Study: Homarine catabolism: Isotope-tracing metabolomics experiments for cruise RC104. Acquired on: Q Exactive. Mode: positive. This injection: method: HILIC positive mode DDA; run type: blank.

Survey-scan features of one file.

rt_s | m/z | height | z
874 | 250.0170 | 4.1e5 | -
874 | 366.9088 | 3.2e5 | 1
874 | 695.9127 | 3.2e5 | 1
874 | 111.0393 | 1.4e5 | -
874 | 810.9064 | 1.4e5 | 1
874 | 596.8965 | 1.4e5 | 1
874 | 252.9766 | 1.2e5 | -
874 | 250.0253 | 8.6e4 | -
874 | 232.9906 | 8.3e4 | -
874 | 711.8902 | 8.1e4 | -
874 | 134.0247 | 6.6e4 | -
874 | 222.0081 | 6.0e4 | 1
874 | 249.0209 | 5.3e4 | -
874 | 367.9704 | 5.2e4 | -
874 | 73.5323 | 4.6e4 | -
874 | 482.9643 | 4.0e4 | -
874 | 880.4870 | 3.7e4 | -
874 | 765.4928 | 3.7e4 | 1
874 | 345.9881 | 3.7e4 | -
874 | 249.0180 | 3.3e4 | -
874 | 826.8835 | 3.2e4 | -
874 | 99.5314 | 3.1e4 | -
874 | 699.9047 | 2.8e4 | -
875 | 244.0233 | 2.5e6 | 1
875 | 276.9641 | 1.1e6 | 1
875 | 391.9577 | 9.1e5 | 1
875 | 260.0009 | 8.0e5 | 1
875 | 218.9744 | 4.5e5 | 1
875 | 292.9415 | 4.4e5 | 1
875 | 350.9312 | 3.8e5 | 1
875 | 245.0241 | 2.7e5 | 1
875 | 481.9027 | 2.5e5 | 1
875 | 95.0442 | 2.3e5 | -
875 | 333.9680 | 2.2e5 | 1
875 | 822.9901 | 1.8e5 | 1
875 | 294.9746 | 1.7e5 | 1
875 | 163.1327 | 1.6e5 | -
875 | 137.9830 | 1.5e5 | -
875 | 407.9353 | 1.4e5 | -
875 | 82.0142 | 1.2e5 | -
875 | 368.9418 | 1.1e5 | 1
875 | 575.9760 | 6.4e4 | -
875 | 494.8680 | 6.2e4 | 1
875 | 293.9904 | 5.6e4 | -
875 | 367.9579 | 4.7e4 | -
875 | 134.1174 | 4.3e4 | -
875 | 364.0137 | 3.5e4 | -
875 | 396.9132 | 3.4e4 | -
875 | 310.9520 | 2.8e4 | -
875 | 511.8947 | 2.7e4 | -
876 | 317.9905 | 5.7e5 | 1
876 | 122.5472 | 1.5e5 | -
876 | 60.0644 | 1.4e5 | -
876 | 262.0339 | 6.1e4 | -
876 | 134.0269 | 5.7e4 | -
876 | 365.0191 | 2.8e4 | -
876 | 215.0890 | 2.8e4 | -
878 | 223.0052 | 7.4e4 | -
878 | 420.9006 | 6.1e4 | -
879 | 422.8976 | 3.0e4 | -
880 | 203.9977 | 1.7e5 | -
883 | 384.9337 | 5.1e4 | -
886 | 95.0495 | 5.2e4 | -
887 | 194.0844 | 4.1e4 | -
892 | 95.0494 | 6.0e4 | -
894 | 215.0806 | 7.0e4 | -
900 | 258.9543 | 2.8e4 | -
901 | 224.9788 | 7.4e4 | 1
903 | 282.9692 | 3.3e4 | -
906 | 298.9467 | 2.7e4 | -
913 | 95.0495 | 6.3e4 | -
918 | 198.0090 | 3.6e4 | -
920 | 95.0495 | 5.3e4 | -
924 | 123.0316 | 3.2e4 | -
930 | 123.0489 | 3.4e4 | -
934 | 167.0676 | 5.4e4 | -
934 | 95.0495 | 4.9e4 | -
939 | 95.0495 | 5.5e4 | -
945 | 221.0231 | 3.2e4 | -
949 | 123.0488 | 3.1e4 | -
952 | 198.0090 | 4.4e4 | -
955 | 123.0315 | 2.7e4 | -
962 | 95.0495 | 5.6e4 | -
969 | 91.0295 | 2.7e4 | -
979 | 95.0495 | 6.7e4 | -
985 | 123.0489 | 3.0e4 | -
999 | 198.0090 | 4.2e4 | -
1005 | 95.0494 | 6.6e4 | -
1005 | 165.0638 | 4.7e4 | -
1006 | 133.0971 | 3.7e4 | -
1007 | 182.0773 | 6.9e4 | -
1017 | 198.0090 | 3.7e4 | 1
1019 | 221.0231 | 4.1e4 | -
1020 | 95.0495 | 7.8e4 | -
1022 | 195.9742 | 5.9e4 | -
1042 | 95.0495 | 7.5e4 | -
1043 | 165.0638 | 5.2e4 | -
1050 | 198.0090 | 4.1e4 | -
1057 | 95.0495 | 7.2e4 | -
1059 | 166.0460 | 6.5e5 | -
1059 | 122.0064 | 1.7e5 | -
1069 | 95.0495 | 7.1e4 | -
1072 | 212.9857 | 3.3e4 | -
1073 | 181.0475 | 3.1e4 | -
1077 | 95.0495 | 7.1e4 | -
1092 | 95.0489 | 7.4e4 | 1
1095 | 198.0090 | 4.1e4 | -
1105 | 165.0638 | 4.5e4 | -
1110 | 166.0717 | 4.0e4 | -
1120 | 165.0638 | 4.2e4 | -
1129 | 95.0495 | 9.6e4 | 1
1136 | 165.0638 | 4.0e4 | -
1142 | 198.0090 | 3.3e4 | -
1145 | 95.0495 | 1.1e5 | -
1145 | 98.9950 | 3.2e4 | -
1146 | 123.0489 | 3.2e4 | -
1149 | 119.0397 | 3.6e4 | -
1150 | 165.0638 | 4.1e4 | -
1152 | 123.0314 | 3.0e4 | -
1162 | 198.0090 | 3.2e4 | -
1168 | 95.0495 | 1.1e5 | -
1171 | 165.0638 | 4.4e4 | -
1178 | 119.0397 | 4.2e4 | -
1184 | 95.0495 | 1.1e5 | -
1184 | 194.0844 | 4.2e4 | -
1188 | 156.9825 | 2.8e4 | -
1189 | 123.0316 | 2.7e4 | -
1198 | 318.1117 | 8.9e4 | -
1199 | 95.0495 | 1.5e5 | -
1209 | 198.0091 | 4.4e4 | 1
1211 | 165.0638 | 3.8e4 | -
1211 | 166.0718 | 2.9e4 | -
1213 | 84.0118 | 6.2e4 | -
1213 | 156.9824 | 2.8e4 | -
1220 | 73.5323 | 4.0e4 | -
1223 | 95.0442 | 1.6e5 | -
1228 | 165.0638 | 4.4e4 | -
1240 | 165.0638 | 4.0e4 | -
1246 | 95.0495 | 1.3e5 | -
1249 | 239.9846 | 2.9e4 | -
1249 | 156.9824 | 2.7e4 | -
1255 | 194.0844 | 4.1e4 | -
1256 | 95.0495 | 1.4e5 | -
1265 | 237.9870 | 6.7e4 | -
1266 | 166.0460 | 6.8e5 | -
1266 | 198.0090 | 3.6e4 | -
1273 | 165.0638 | 4.0e4 | -
1279 | 198.0092 | 3.6e4 | -
1280 | 253.9645 | 3.4e4 | -
1303 | 165.0638 | 4.0e4 | -
1311 | 119.0397 | 4.7e4 | -
1319 | 194.0844 | 4.3e4 | 1
1324 | 165.0638 | 4.1e4 | -
1329 | 198.0090 | 3.8e4 | -
1337 | 339.2637 | 6.2e4 | -
1337 | 198.0090 | 2.9e4 | -
1345 | 166.0715 | 3.5e4 | -
1351 | 95.0495 | 1.7e5 | -
1354 | 95.0442 | 1.4e5 | -
1371 | 119.0397 | 7.4e4 | -
1374 | 165.0638 | 4.6e4 | -
1374 | 194.0845 | 4.2e4 | -
1375 | 143.0394 | 1.7e5 | 1
1377 | 95.0495 | 2.4e5 | -
1381 | 95.0495 | 3.0e5 | -
1381 | 119.0397 | 7.9e4 | -
1385 | 197.0083 | 4.2e5 | -
1386 | 126.0412 | 7.4e4 | -
1386 | 201.0388 | 5.3e4 | 1
1386 | 156.9825 | 3.7e4 | -
1388 | 225.0204 | 1.3e5 | -
1388 | 199.0058 | 5.6e4 | -
1389 | 73.5323 | 4.5e4 | -
1389 | 224.0364 | 2.7e4 | -
1391 | 124.0411 | 1.5e6 | -
1391 | 239.0211 | 1.2e5 | -
1391 | 269.0101 | 8.1e4 | -
1391 | 314.9974 | 7.4e4 | -
1391 | 240.9979 | 7.3e4 | -
1391 | 241.0186 | 5.3e4 | 1
1391 | 198.0090 | 4.8e4 | -
1392 | 312.9998 | 2.5e5 | -
1392 | 166.0708 | 5.5e4 | -
1392 | 233.9802 | 3.6e4 | -
1392 | 396.9696 | 3.3e4 | -
1394 | 95.0495 | 3.5e5 | -
1394 | 142.0540 | 1.5e5 | -
1394 | 167.0493 | 5.8e4 | -
1394 | 165.0638 | 5.4e4 | -
1394 | 240.0217 | 4.7e4 | -
1394 | 207.0726 | 3.6e4 | -
1394 | 232.9835 | 3.5e4 | -
1395 | 123.0403 | 1.2e7 | 1
1395 | 181.0306 | 7.0e5 | -
1395 | 183.0283 | 1.9e5 | 1
1395 | 199.0412 | 1.6e5 | 1
1395 | 231.9827 | 1.2e5 | -
1395 | 124.0376 | 8.0e4 | -
1395 | 98.9950 | 4.6e4 | -
1395 | 247.9829 | 3.5e4 | -
